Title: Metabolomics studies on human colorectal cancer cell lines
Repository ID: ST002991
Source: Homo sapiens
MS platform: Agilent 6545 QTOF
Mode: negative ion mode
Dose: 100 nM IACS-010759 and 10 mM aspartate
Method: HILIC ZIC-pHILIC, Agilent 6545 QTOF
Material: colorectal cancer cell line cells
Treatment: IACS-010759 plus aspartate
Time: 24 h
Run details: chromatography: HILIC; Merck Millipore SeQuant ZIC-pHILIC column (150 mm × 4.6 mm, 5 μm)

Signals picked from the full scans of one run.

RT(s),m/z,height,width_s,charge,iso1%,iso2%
250,850.548,2.3e3,5,-,-,-
250,325.204,4.7e3,4,-,-,-
250,464.312,3.3e3,48,-,-,-
252,143.107,2.9e3,30,-,-,-
253,231.004,5.8e3,109,-,-,-
253,834.615,4.5e3,22,-,-,-
253,153.092,2.0e3,14,-,-,-
254,452.277,2.9e3,36,-,-,-
254,840.568,3.3e3,5,-,-,-
254,255.123,2.0e3,14,-,-,-
255,331.000,2.6e3,3,-,-,-
255,303.234,2.4e3,9,-,-,-
255,773.532,2.3e3,20,-,-,-
256,359.170,7.8e3,18,1,22,-
256,544.965,7.4e3,120,-,-,-
256,309.191,5.4e3,9,-,-,-
256,436.282,4.6e3,39,-,-,-
256,808.572,2.3e3,7,-,-,-
256,240.160,2.7e3,24,-,-,-
256,770.601,2.0e3,7,-,-,-
257,287.145,2.5e3,20,-,-,-
257,414.286,2.1e3,11,-,-,-
258,394.998,4.0e3,27,-,-,-
258,556.351,3.5e3,5,-,-,-
258,257.139,3.1e3,35,-,-,-
258,239.159,6.6e3,97,-,-,-
258,435.084,3.1e3,35,-,-,-
258,603.985,3.0e3,9,-,-,-
258,944.938,2.6e3,87,-,-,-
258,347.170,2.1e3,16,-,-,-
258,253.166,2.0e3,4,-,-,-
259,223.170,6.1e3,85,1,26,-
259,544.992,3.7e3,5,-,-,-
260,178.100,2.6e3,12,-,-,-
260,89.024,2.6e3,49,-,-,-
260,738.514,2.6e3,9,-,-,-
260,331.001,2.5e3,4,-,-,-
260,616.497,2.5e3,7,-,-,-
260,436.309,2.1e3,9,-,-,-
260,281.002,4.2e3,76,-,-,-
260,478.317,3.6e3,15,-,-,-
260,295.002,2.5e3,42,-,-,-
260,673.490,2.3e3,16,-,-,-
260,852.569,2.0e3,33,-,-,-
261,228.178,8.3e3,15,-,-,-
261,138.020,3.3e3,74,-,-,-
261,196.110,3.3e3,15,-,-,-
261,791.579,3.1e3,9,-,-,-
261,807.990,3.0e3,718,-,-,-
261,437.284,2.1e3,8,-,-,-
263,240.119,5.9e3,15,-,-,-
263,644.959,5.4e3,122,-,-,-
263,325.205,5.0e3,13,-,-,-
263,262.144,2.3e3,37,-,-,-
263,715.509,2.2e3,12,-,-,-
263,225.089,2.2e3,14,-,-,-
263,894.942,4.1e3,94,-,-,-
263,245.003,3.8e3,108,-,-,-
263,465.304,3.4e3,15,-,-,-
263,87.009,3.1e3,51,-,-,-
263,594.990,3.1e3,16,-,-,-
263,300.179,2.3e3,15,-,-,-
264,223.188,2.8e3,56,-,-,-
265,714.504,3.9e3,20,-,-,-
265,315.177,3.0e3,18,-,-,-
265,244.178,2.7e3,30,-,-,-
265,175.097,2.7e3,11,-,-,-
265,603.986,2.4e3,3,-,-,-
265,236.173,8.9e3,15,-,-,-
265,808.585,2.1e3,11,-,-,-
266,323.150,4.3e3,9,-,-,-
266,444.996,4.2e3,9,-,-,-
267,155.071,6.6e3,10,-,-,-
267,167.107,4.6e3,22,-,-,-
267,343.170,4.5e3,7,-,-,-
267,400.270,2.2e3,10,-,-,-
267,155.086,3.7e3,9,-,-,-
267,389.077,3.1e3,46,-,-,-
267,99.045,3.1e3,48,-,-,-
268,738.509,2.3e3,14,-,-,-
269,250.978,3.1e3,7,-,-,-
269,197.082,3.1e3,10,-,-,-
269,181.063,3.0e3,7,-,-,-
269,747.549,2.5e3,7,-,-,-
269,153.092,2.3e3,11,-,-,-
269,115.076,3.7e3,7,-,-,-
269,199.061,3.0e3,9,-,-,-
269,213.076,2.9e3,14,-,-,-
269,323.172,2.2e3,9,-,-,-
270,94.005,2.2e3,75,-,-,-
271,129.070,7.0e3,8,-,-,-
271,273.131,4.0e3,6,-,-,-
271,743.573,3.6e3,5,-,-,-
271,87.020,2.1e3,13,-,-,-
271,526.349,4.0e3,5,-,-,-
271,386.255,2.6e3,4,-,-,-
271,345.154,2.5e3,7,-,-,-
271,309.191,2.5e3,12,-,-,-
271,265.179,2.4e3,7,-,-,-
271,344.149,2.3e3,5,-,-,-
